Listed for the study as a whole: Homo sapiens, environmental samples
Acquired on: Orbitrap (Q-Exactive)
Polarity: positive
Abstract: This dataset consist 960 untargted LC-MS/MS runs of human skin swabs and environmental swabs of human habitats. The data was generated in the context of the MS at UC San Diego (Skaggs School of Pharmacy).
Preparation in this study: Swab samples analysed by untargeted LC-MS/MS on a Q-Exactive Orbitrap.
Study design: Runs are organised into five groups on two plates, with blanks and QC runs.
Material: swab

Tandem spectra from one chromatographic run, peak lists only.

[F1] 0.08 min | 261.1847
93.0715, 11
149.0238, 100
205.1256, 44

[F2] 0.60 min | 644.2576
120.0809, 100
121.0844, 8
131.0504, 2
166.0861, 98
167.0717, 2
167.0899, 9
185.0835, 19
209.0827, 4
251.0941, 2

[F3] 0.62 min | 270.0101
84.0457, 4
84.9609, 3
86.0979, 5
110.0716, 20
156.0766, 12
175.0986, 3
182.0824, 2
183.1151, 4
201.9823, 5
240.2359, 6
246.9941, 41
248.0008, 4
264.9652, 4
264.9781, 5
265.0049, 100
266.0072, 9
267.0075, 4

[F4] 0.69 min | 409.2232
86.0973, 9
115.0879, 20
120.0821, 31
129.1035, 5
136.0770, 24
138.0675, 5
146.0611, 8
167.0703, 42
175.1211, 6
181.0735, 10
182.0826, 8
188.0705, 66
189.0765, 6
205.1003, 21
227.1169, 33
235.1479, 5
249.1601, 10
250.0927, 5
262.1507, 81
265.0090, 11
305.1635, 6
409.2193, 100

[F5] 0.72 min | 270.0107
84.0457, 4
86.0979, 4
89.0610, 4
109.0657, 2
110.0716, 18
156.0767, 15
175.0987, 3
183.1154, 4
201.9818, 3
227.1787, 4
239.0925, 3
240.2318, 8
246.9712, 2
246.9945, 45
248.0014, 4
264.9789, 5
265.0050, 100
266.0087, 9
267.0088, 4

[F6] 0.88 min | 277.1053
84.9608, 4
85.0295, 3
86.0977, 17
99.0457, 3
123.9654, 6
132.1033, 14
145.0627, 5
149.0142, 4
149.0232, 19
166.0886, 3
189.1257, 6
203.0243, 6
221.0338, 4
224.2373, 3
235.1724, 3
249.0312, 14
254.0369, 14
255.0414, 4
259.1180, 12
272.0437, 28
273.0488, 5
277.1058, 100

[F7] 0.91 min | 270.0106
89.0611, 4
103.0405, 4
110.0715, 12
156.0766, 9
227.1791, 3
240.2352, 5
246.9718, 2
246.9942, 38
247.9977, 5
264.9662, 3
264.9787, 5
265.0049, 100
266.0079, 9
267.0083, 3

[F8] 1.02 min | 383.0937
76.9785, 3
84.0819, 4
110.0718, 6
120.0818, 6
121.0856, 4
135.9170, 3
153.0244, 3
185.0448, 24
221.0451, 15
221.0810, 4
225.0396, 4
229.0422, 6
246.9977, 17
252.0761, 6
265.0044, 41
266.0128, 4
343.0555, 4
344.0007, 4
357.0976, 4
361.0681, 4
383.0934, 100

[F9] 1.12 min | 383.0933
110.0723, 6
114.0930, 5
120.0815, 8
136.0773, 5
185.0445, 20
188.0728, 5
205.0407, 6
213.0253, 6
221.0444, 7
221.0813, 5
246.9963, 8
265.0046, 36
342.0736, 5
360.0834, 8
383.0923, 100

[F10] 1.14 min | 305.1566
86.0976, 1
113.1088, 1
123.0442, 2
145.0989, 1
146.0810, 2
173.0933, 1
187.0977, 1
225.1516, 1
265.0074, 1
277.0300, 1
283.9927, 2
305.1566, 100

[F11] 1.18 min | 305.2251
123.0453, 1
146.0829, 1
263.1827, 1
305.2249, 100

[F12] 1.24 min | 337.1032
84.0818, 15
86.0977, 33
89.0283, 18
120.0821, 100
121.0409, 15
127.0516, 22
129.1033, 30
130.0653, 16
166.0878, 28
185.0823, 38
209.1774, 18
269.8327, 19
279.3372, 19
